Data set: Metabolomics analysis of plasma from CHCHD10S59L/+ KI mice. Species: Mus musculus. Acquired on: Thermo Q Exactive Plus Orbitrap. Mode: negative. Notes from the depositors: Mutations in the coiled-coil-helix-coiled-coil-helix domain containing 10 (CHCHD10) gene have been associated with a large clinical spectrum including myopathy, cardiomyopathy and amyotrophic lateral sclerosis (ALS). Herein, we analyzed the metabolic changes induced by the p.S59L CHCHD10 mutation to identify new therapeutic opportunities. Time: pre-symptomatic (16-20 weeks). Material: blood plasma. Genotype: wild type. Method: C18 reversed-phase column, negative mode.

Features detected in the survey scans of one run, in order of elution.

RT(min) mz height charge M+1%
13.36 410.861 1.8e5 - -
13.36 589.335 1.5e5 - -
13.37 298.247 1.4e5 - -
13.38 112.972 1.4e5 - -
13.38 694.290 1.2e5 - -
13.38 762.277 1.1e5 - -
13.38 442.257 3.3e5 1 14
13.38 115.887 1.1e5 - -
13.39 297.244 5.7e5 - -
13.39 768.294 2.0e5 - -
13.39 114.989 1.9e5 - -
13.39 365.231 1.1e5 - -
13.40 387.157 1.8e5 1 29
13.40 836.282 1.1e5 - -
13.41 608.319 6.5e5 1 33
13.41 676.307 2.7e5 - -
13.41 509.241 1.9e5 - -
13.41 744.295 1.5e5 1 44
13.42 100.932 2.5e5 - -
13.43 283.228 1.8e5 - -
13.44 184.915 4.5e5 - -
13.44 349.237 2.2e5 - -
13.44 407.203 2.6e5 1 27
13.45 552.332 1.2e5 - -
13.45 475.191 1.1e5 - -
13.45 452.279 2.3e5 - -
13.45 407.281 1.7e5 1 28
13.46 423.276 3.2e5 1 30
13.46 367.190 1.8e5 1 29
13.46 295.228 1.7e5 - -
13.46 298.239 1.2e5 - -
13.46 146.923 1.2e5 - -
13.46 565.262 1.1e5 1 49
13.46 421.297 7.1e5 1 28
13.46 485.280 4.7e5 - -
13.46 497.274 3.3e5 1 28
13.46 311.260 1.2e5 - -
13.46 435.177 1.1e5 - -
13.46 115.952 1.1e5 - -
13.47 268.869 2.2e5 - -
